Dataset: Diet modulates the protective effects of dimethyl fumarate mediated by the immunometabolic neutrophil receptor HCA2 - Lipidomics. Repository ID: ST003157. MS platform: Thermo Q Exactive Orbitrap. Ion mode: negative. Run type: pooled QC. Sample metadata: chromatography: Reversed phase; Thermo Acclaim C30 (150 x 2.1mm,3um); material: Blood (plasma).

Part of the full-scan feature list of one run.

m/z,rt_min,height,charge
1681.1676,10.91,1.8e5,-
2532.7319,10.91,1.5e5,-
1758.1868,10.91,1.5e5,-
2695.7003,10.91,1.1e5,1
1947.0922,10.91,1.0e5,-
1102.7714,10.91,9.2e4,-
938.5550,10.91,8.1e4,-
748.5300,10.96,3.7e5,1
726.5900,10.96,3.3e5,-
912.5514,10.96,3.3e5,-
2746.7059,10.96,2.7e5,-
2004.1159,10.96,2.6e5,-
1004.5822,10.96,2.1e5,1
980.5372,10.96,2.1e5,-
1886.1198,10.96,1.7e5,-
914.5961,10.96,1.6e5,-
984.5509,10.96,1.6e5,-
1790.1288,10.96,1.5e5,1
1052.5357,10.96,1.5e5,-
900.5391,10.96,1.5e5,-
2814.6820,10.96,1.4e5,-
2508.7338,10.96,1.3e5,-
2721.6954,10.96,1.0e5,-
2757.6628,10.96,7.1e4,-
1833.1274,11.02,3.8e5,1
1767.1493,11.02,2.6e5,1
1072.5694,11.02,1.5e5,-
2644.7155,11.02,1.4e5,-
1930.1056,11.02,1.0e5,-
2630.7219,11.07,3.0e5,1
1912.1345,11.07,2.9e5,-
2700.7150,11.07,1.4e5,-
2619.7052,11.07,1.4e5,-
914.5487,11.07,1.3e5,-
2689.6987,11.07,1.3e5,-
2663.6907,11.07,1.1e5,-
2687.6919,11.07,1.1e5,-
405.1894,11.07,7.2e4,-
1742.1422,11.12,3.5e5,1
2444.7460,11.12,1.6e5,-
2527.7163,11.12,1.5e5,1
2512.7310,11.12,1.5e5,1
2485.7522,11.12,1.5e5,1
1593.1787,11.12,1.5e5,-
2551.7169,11.12,1.3e5,1
2597.7024,11.12,1.1e5,-
1762.1167,11.17,3.2e5,1
1630.1992,11.17,3.2e5,1
1634.1760,11.17,2.4e5,-
859.6217,11.17,2.4e5,-
2459.7356,11.17,2.3e5,1
266.9804,11.17,2.2e5,-
2375.7495,11.17,1.9e5,-
2391.7404,11.17,1.6e5,1
872.6041,11.17,1.3e5,-
1198.5761,11.17,1.0e5,-
1606.1550,11.22,3.3e5,1
742.5369,11.22,3.0e5,-
1129.5916,11.22,2.4e5,1
2462.7348,11.22,1.7e5,-
1814.1279,11.22,1.5e5,-
274.5346,11.22,1.3e5,-
1078.7680,11.22,1.1e5,1
2622.7113,11.22,1.1e5,1
1017.5241,11.22,1.1e5,-
944.5705,11.22,1.1e5,-
882.5638,11.22,1.0e5,-
1044.5133,11.28,3.5e5,1
1830.1043,11.28,2.5e5,1
960.5489,11.28,2.2e5,1
2555.7258,11.28,1.8e5,1
838.5576,11.28,1.7e5,1
1702.1624,11.28,1.7e5,1
1766.1771,11.28,1.7e5,1
1898.0883,11.28,1.3e5,-
792.5576,11.28,9.0e4,-
2673.7055,11.32,3.2e5,1
758.5370,11.32,2.6e5,-
1621.1208,11.32,2.3e5,-
862.5968,11.32,1.9e5,-
1769.1452,11.32,1.8e5,1
2741.6931,11.32,1.7e5,1
1689.1046,11.32,1.7e5,-
1197.5803,11.32,1.6e5,-
1744.1342,11.32,1.5e5,1
438.0987,11.32,1.5e5,-
1835.1689,11.32,1.5e5,1
1028.5371,11.32,1.5e5,-
1837.1284,11.32,1.3e5,1
2691.6889,11.32,1.2e5,-
2596.7030,11.32,1.2e5,-
1786.1316,11.32,9.6e4,-
2812.6915,11.32,8.4e4,-
942.6100,11.32,8.3e4,-
888.5500,11.37,3.7e5,1
980.5851,11.37,2.8e5,1
931.5529,11.37,2.3e5,1
915.5718,11.37,2.3e5,-
902.5171,11.37,2.2e5,1
1048.5706,11.37,2.1e5,1
